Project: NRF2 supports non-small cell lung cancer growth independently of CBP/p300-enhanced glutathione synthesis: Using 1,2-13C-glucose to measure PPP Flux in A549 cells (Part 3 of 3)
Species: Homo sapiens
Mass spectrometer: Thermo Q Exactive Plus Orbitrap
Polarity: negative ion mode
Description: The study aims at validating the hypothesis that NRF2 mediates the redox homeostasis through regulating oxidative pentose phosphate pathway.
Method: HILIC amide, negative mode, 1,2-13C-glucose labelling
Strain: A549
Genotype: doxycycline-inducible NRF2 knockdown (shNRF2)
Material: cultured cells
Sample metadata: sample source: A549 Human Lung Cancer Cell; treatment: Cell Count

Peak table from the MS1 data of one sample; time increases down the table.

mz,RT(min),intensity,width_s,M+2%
236.015,4.57,3.7e6,2,-
359.045,4.57,2.5e6,2,-
497.094,4.57,2.5e6,2,-
315.081,4.57,2.0e6,2,-
441.048,4.57,1.9e6,2,-
523.051,4.57,1.4e6,2,-
337.063,4.57,1.4e6,1,-
150.058,4.57,1.4e6,2,-
605.054,4.57,1.2e6,2,-
542.061,4.57,1.1e6,3,-
103.058,4.57,9.8e5,2,-
361.052,4.57,9.0e5,1,-
625.067,4.57,8.6e5,2,-
517.056,4.57,7.3e5,3,-
525.058,4.57,6.6e5,2,-
443.055,4.57,5.7e5,1,-
339.070,4.57,5.1e5,2,-
310.079,4.57,4.3e5,2,-
354.053,4.57,3.6e5,2,-
400.021,4.58,2.7e6,2,22
482.024,4.58,2.3e6,2,-
214.033,4.58,1.9e6,2,-
317.088,4.58,8.8e5,1,-
624.066,4.58,8.4e5,4,-
171.037,4.58,7.7e5,2,-
143.023,4.58,5.1e5,4,-
370.011,4.58,3.6e5,11,-
660.047,4.58,2.9e6,3,24
742.050,4.58,1.6e6,2,-
98.024,4.58,4.3e5,4,-
64.228,4.58,3.4e5,2,-
256.092,4.58,5.3e5,3,-
127.005,4.58,5.2e5,2,-
158.911,4.58,4.8e5,2,-
319.022,4.58,4.4e5,2,-
236.065,4.59,1.5e6,6,-
222.912,4.59,6.6e5,6,-
258.047,4.59,3.9e5,1,-
304.852,4.59,1.0e6,4,-
468.704,4.59,4.9e5,4,-
743.053,4.59,3.9e5,1,-
154.061,4.60,2.6e6,5,-
386.782,4.60,7.9e5,4,-
223.031,4.60,7.7e5,2,-
127.005,4.60,6.9e5,2,-
320.997,4.60,5.3e5,4,-
118.968,4.60,4.3e5,7,-
361.860,4.60,9.6e5,2,-
443.863,4.60,5.5e5,2,-
227.900,4.60,3.9e5,1,-
701.023,4.61,4.1e6,3,-
485.004,4.61,6.5e5,3,-
687.008,4.61,5.6e5,3,-
308.031,4.61,4.1e5,3,-
269.249,4.61,3.5e5,3,-
222.061,4.61,1.9e6,2,-
125.023,4.61,9.9e5,2,-
798.045,4.61,8.6e5,4,-
99.007,4.61,6.2e5,2,-
159.029,4.61,4.5e5,2,-
181.009,4.61,4.4e5,3,-
87.007,4.62,1.9e6,3,-
79.450,4.62,7.0e5,2,-
161.045,4.62,4.2e6,3,-
387.273,4.62,9.6e5,4,-
879.044,4.62,9.1e5,2,-
539.022,4.62,6.4e5,5,-
469.358,4.62,5.0e5,3,-
156.027,4.62,3.5e5,5,-
318.018,4.62,4.2e6,2,15
124.000,4.62,4.1e6,6,-
797.042,4.62,3.3e6,4,-
70.338,4.62,1.7e6,4,-
702.027,4.62,1.2e6,2,-
305.195,4.62,1.1e6,4,-
783.027,4.62,1.0e6,4,-
717.044,4.62,9.8e5,4,-
469.064,4.62,9.3e5,4,-
79.450,4.62,7.5e5,2,-
223.127,4.62,7.0e5,4,-
728.034,4.62,6.7e5,1,-
61.338,4.62,5.3e5,3,-
70.450,4.62,3.6e5,3,-
400.021,4.63,2.8e6,2,23
482.024,4.63,2.2e6,2,-
304.003,4.63,7.3e5,1,-
472.037,4.63,6.3e5,4,-
168.988,4.63,6.2e5,2,-
386.006,4.63,4.1e5,2,-
236.015,4.63,5.0e6,3,18
214.033,4.63,1.9e6,2,-
564.028,4.63,1.7e6,2,-
646.031,4.63,1.1e6,5,-
154.011,4.63,9.5e5,2,-
468.995,4.63,9.0e5,4,-
127.046,4.63,6.4e5,5,-
171.027,4.63,5.6e5,2,-
554.040,4.63,5.2e5,2,-
468.697,4.63,4.0e5,2,-
117.258,4.63,3.8e5,4,-
716.043,4.64,3.3e6,4,-
221.999,4.64,6.7e5,2,-
304.849,4.64,9.0e5,3,-
386.777,4.64,6.5e5,3,-
796.959,4.65,1.1e6,1,-
222.911,4.65,6.5e5,3,-
109.985,4.65,4.4e5,3,-
155.031,4.65,3.7e5,2,-
610.970,4.65,4.7e6,2,-
632.952,4.65,3.0e6,1,-
714.956,4.65,2.5e6,1,-
514.951,4.65,2.1e6,2,-
550.949,4.65,1.4e6,2,-
596.955,4.65,1.3e6,1,-
692.974,4.65,1.2e6,2,-
591.950,4.65,9.8e5,1,-
651.930,4.65,6.9e5,2,-
618.936,4.65,6.3e5,1,-
127.005,4.65,3.8e5,2,-
432.948,4.65,3.5e6,2,-
569.927,4.65,1.2e6,1,-
574.889,4.65,9.9e5,2,-
752.911,4.65,7.6e5,1,-
539.958,4.65,7.5e5,1,-
744.926,4.65,4.0e5,1,-
89.042,4.65,3.7e5,9,-
588.905,4.66,5.3e6,2,-
350.945,4.66,5.0e6,3,-
342.979,4.66,3.2e6,3,-
670.908,4.66,2.0e6,2,-
558.894,4.66,1.6e6,1,-
599.896,4.66,1.5e6,1,-
640.897,4.66,1.2e6,1,-
629.864,4.66,1.2e6,1,-
610.929,4.66,1.1e6,2,-
790.783,4.66,5.8e5,2,-
559.396,4.66,5.0e5,1,-
547.904,4.66,4.6e5,2,-
328.963,4.66,4.4e5,3,-
521.917,4.66,4.4e5,1,-
127.047,4.66,3.9e5,4,-
140.962,4.66,4.6e6,2,-
566.839,4.66,4.4e6,2,-
484.920,4.66,3.3e6,2,-
525.838,4.66,2.8e6,2,-
242.965,4.66,2.6e6,3,-
410.883,4.66,2.3e6,3,-
141.071,4.66,2.1e6,4,-
607.841,4.66,2.1e6,1,-
648.843,4.66,1.8e6,2,-
454.868,4.66,1.7e6,2,-
492.886,4.66,1.7e6,2,-
588.865,4.66,1.5e6,1,-
708.781,4.66,1.3e6,2,-
160.961,4.66,1.3e6,3,-
522.875,4.66,1.3e6,2,-
585.776,4.66,1.3e6,2,-
547.862,4.66,1.3e6,1,-
536.870,4.66,1.2e6,2,-
637.810,4.66,1.1e6,1,-
686.799,4.66,1.1e6,2,-
730.846,4.66,1.1e6,2,-
487.924,4.66,1.1e6,1,-
186.938,4.66,1.0e6,3,-
488.861,4.66,9.8e5,1,-
517.892,4.66,9.8e5,1,-
626.861,4.66,9.0e5,2,-
618.832,4.66,8.1e5,1,-
477.828,4.66,6.9e5,2,-
468.945,4.66,6.3e5,2,-
659.833,4.66,5.9e5,1,-
552.823,4.66,5.2e5,2,-
470.904,4.66,4.7e5,2,-
95.980,4.66,4.7e5,5,-
548.799,4.66,4.4e5,2,-
418.933,4.66,3.6e5,2,-
302.903,4.67,3.9e6,3,-
432.844,4.67,3.8e6,2,-
544.774,4.67,3.5e6,2,-
179.975,4.67,2.6e6,3,-
495.869,4.67,2.0e6,2,-
626.777,4.67,1.9e6,2,-
473.845,4.67,1.9e6,2,-
555.806,4.67,1.8e6,2,-
402.833,4.67,1.6e6,2,-
544.857,4.67,1.5e6,2,-
544.816,4.67,1.3e6,2,-
388.901,4.67,1.2e6,3,-
465.900,4.67,1.0e6,2,-
577.872,4.67,9.8e5,2,-
514.846,4.67,8.1e5,2,-
413.866,4.67,7.7e5,2,-
470.820,4.67,6.9e5,2,-
384.822,4.67,6.8e5,2,-
768.717,4.67,5.6e5,2,-
161.956,4.67,5.4e5,3,-
615.786,4.67,5.0e5,2,-
336.930,4.67,4.5e5,3,-
536.829,4.67,3.9e5,2,-
568.797,4.67,3.8e5,2,-
246.960,4.67,5.0e6,3,-
451.822,4.67,4.7e6,2,-
511.801,4.67,3.7e6,2,-
503.814,4.67,3.0e6,2,-
533.783,4.67,2.9e6,2,-
328.880,4.67,2.6e6,3,-
421.853,4.67,2.4e6,2,-
664.734,4.67,2.1e6,2,-
582.772,4.67,1.9e6,2,-
180.976,4.67,1.4e6,3,-
574.784,4.67,1.4e6,2,-
596.808,4.67,1.2e6,2,-
466.837,4.67,9.9e5,1,-
664.817,4.67,8.5e5,2,-
425.836,4.67,8.3e5,2,-
784.691,4.67,5.8e5,2,-
369.860,4.67,5.7e5,2,-
228.949,4.67,4.3e5,2,-
546.815,4.67,4.1e5,1,-
146.945,4.67,3.8e5,2,-
462.813,4.68,4.1e6,2,-
642.751,4.68,3.9e6,2,-
306.898,4.68,2.7e6,3,-
571.780,4.68,2.6e6,2,-
391.842,4.68,2.3e6,2,-
514.805,4.68,1.9e6,2,-
448.839,4.68,1.7e6,2,-
593.763,4.68,1.5e6,2,-
645.756,4.68,9.3e5,2,-
473.804,4.68,8.6e5,2,-
686.715,4.68,7.8e5,2,-
691.739,4.68,7.5e5,2,-
746.736,4.68,6.9e5,2,-
656.746,4.68,6.8e5,1,-
518.830,4.68,5.8e5,2,-
482.799,4.68,5.8e5,2,-
496.806,4.68,5.7e5,2,-
537.808,4.68,5.7e5,2,-
529.863,4.68,5.2e5,1,-
66.533,4.68,3.5e5,1,-
440.831,4.68,4.5e6,2,-
538.808,4.68,3.3e6,2,-
489.819,4.68,3.1e6,2,-
560.790,4.68,2.5e6,2,-
549.799,4.68,2.5e6,2,-
429.840,4.68,2.4e6,2,-
467.837,4.68,2.4e6,2,-
443.835,4.68,2.3e6,2,-
582.813,4.68,1.7e6,3,-
426.856,4.68,1.7e6,3,-
362.841,4.68,1.4e6,3,-
404.875,4.68,1.3e6,3,-
718.746,4.68,1.3e6,2,-
366.919,4.68,1.3e6,3,-
762.710,4.68,1.3e6,2,-
418.849,4.68,1.2e6,2,-
552.803,4.68,1.2e6,2,-
288.887,4.68,1.1e6,3,-
740.728,4.68,1.1e6,2,-
653.742,4.68,1.1e6,2,-
702.731,4.68,8.6e5,2,-
669.757,4.68,8.2e5,1,-
525.796,4.68,8.1e5,1,-
680.748,4.68,7.6e5,1,-
454.826,4.68,7.5e5,1,-
430.990,4.68,6.0e5,2,-
476.849,4.68,5.9e5,1,-
480.832,4.68,5.9e5,2,-
724.754,4.68,5.8e5,2,-
458.851,4.68,5.6e5,3,-
360.874,4.68,5.5e5,2,-
431.825,4.68,4.8e5,2,-
442.817,4.68,4.7e5,1,-
262.897,4.68,3.6e5,2,-
64.090,4.68,3.5e5,2,-
463.858,4.68,3.4e5,1,-
280.921,4.69,4.2e6,3,-
220.899,4.69,4.1e6,3,-
340.859,4.69,3.1e6,3,-
284.916,4.69,3.0e6,3,-
587.796,4.69,2.1e6,2,-
609.778,4.69,1.6e6,2,-
631.760,4.69,1.2e6,2,-
647.775,4.69,1.1e6,2,-
563.794,4.69,1.1e6,2,-
604.795,4.69,1.0e6,2,-
492.823,4.69,9.2e5,2,-
648.759,4.69,8.6e5,1,-
481.832,4.69,8.4e5,2,-
495.827,4.69,8.2e5,1,-
460.818,4.69,7.6e5,2,-
470.841,4.69,7.5e5,1,-
707.755,4.69,6.8e5,2,-
322.848,4.69,6.7e5,2,-
634.764,4.69,4.9e5,2,-
372.864,4.69,4.8e5,2,-
344.900,4.69,4.1e5,3,-
588.821,4.69,3.5e5,2,-
266.984,4.69,3.7e6,2,-
527.816,4.69,3.0e6,2,-
516.826,4.69,1.9e6,3,-
446.880,4.69,1.6e6,2,-
348.987,4.69,1.4e6,2,-
289.049,4.69,1.4e6,2,-
364.878,4.69,1.3e6,2,-
408.925,4.69,1.3e6,2,-
636.785,4.69,1.3e6,2,-
266.905,4.69,1.1e6,2,-
565.814,4.69,1.1e6,2,-
506.818,4.69,1.1e6,2,-
658.766,4.69,1.1e6,2,-
490.928,4.69,8.6e5,2,-
468.863,4.69,8.3e5,2,-
530.821,4.69,8.3e5,2,-
324.885,4.69,7.8e5,3,-
541.812,4.69,7.7e5,1,-
579.809,4.69,7.4e5,2,-
519.829,4.69,6.9e5,2,-
438.836,4.69,6.1e5,2,-
623.773,4.69,5.6e5,1,-
661.771,4.69,5.6e5,1,-
480.814,4.69,5.2e5,2,-
386.943,4.69,5.0e5,3,-
407.858,4.69,4.8e5,2,-
505.834,4.69,4.7e5,1,-
344.830,4.69,4.5e5,2,-
459.851,4.69,4.4e5,1,-
265.983,4.69,4.3e5,1,-
184.980,4.69,2.2e6,2,-
326.922,4.69,2.0e6,2,-
245.002,4.69,1.9e6,2,-
304.940,4.69,1.7e6,2,-
625.794,4.69,1.2e6,2,-
685.773,4.69,6.7e5,2,-
508.839,4.69,6.6e5,1,-
252.968,4.69,6.1e5,2,-
590.800,4.69,5.0e5,1,-
154.927,4.69,4.0e5,3,-
170.964,4.69,3.7e5,2,-
418.891,4.70,4.1e6,3,-
222.936,4.70,3.0e6,2,-
674.782,4.70,1.9e6,2,-
696.764,4.70,1.6e6,3,-
244.918,4.70,1.5e6,2,-
207.046,4.70,1.3e6,2,-
204.926,4.70,8.7e5,2,-
338.891,4.70,7.1e5,3,-
568.818,4.70,7.0e5,2,-
794.741,4.70,5.8e5,1,-
161.997,4.70,4.9e5,2,-
144.987,4.70,4.6e5,2,-
318.877,4.70,4.0e6,3,-
560.831,4.70,2.1e6,2,-
614.803,4.70,1.8e6,1,-
652.800,4.70,1.7e6,2,-
538.849,4.70,1.3e6,2,-
218.932,4.70,1.1e6,3,-
111.026,4.70,1.1e6,2,-
603.812,4.70,9.4e5,1,-
124.041,4.70,8.9e5,2,-
592.820,4.70,7.2e5,1,-
148.982,4.70,6.7e5,2,-
543.833,4.70,6.4e5,1,-
606.816,4.70,6.3e5,1,-
557.827,4.70,5.3e5,1,-
658.809,4.70,4.1e5,2,-
532.841,4.71,4.1e6,2,-
182.943,4.71,3.5e6,2,-
175.035,4.71,8.9e5,3,-
80.962,4.71,8.5e5,5,-
258.038,4.71,6.1e5,2,-
663.791,4.71,5.9e5,2,-
436.869,4.71,4.9e5,3,-
319.913,4.71,3.9e5,1,-
680.790,4.71,3.5e5,2,-
296.895,4.71,2.3e6,2,-
630.818,4.71,1.1e6,1,-
316.910,4.71,1.1e6,2,-
516.867,4.71,5.9e5,1,-
396.909,4.71,4.0e5,1,-
297.931,4.71,3.9e5,1,-
510.859,4.71,3.8e5,2,-
251.989,4.71,3.6e5,1,-
337.906,4.72,5.4e5,3,-
158.924,4.72,3.8e6,3,-
178.939,4.72,2.2e6,2,-
436.828,4.72,1.2e6,2,-
90.046,4.72,6.2e5,12,-
316.869,4.72,5.8e5,2,-
414.846,4.73,4.8e6,2,-
563.124,4.73,3.0e6,2,21
281.058,4.73,5.6e5,2,-
232.902,4.73,4.0e5,1,-
278.950,4.73,3.0e6,2,-
334.880,4.73,2.9e6,2,-
266.968,4.73,2.3e6,4,-
138.979,4.73,1.5e6,4,-
166.985,4.73,9.5e5,2,-
150.979,4.73,6.8e5,2,-
238.964,4.73,5.5e5,3,-
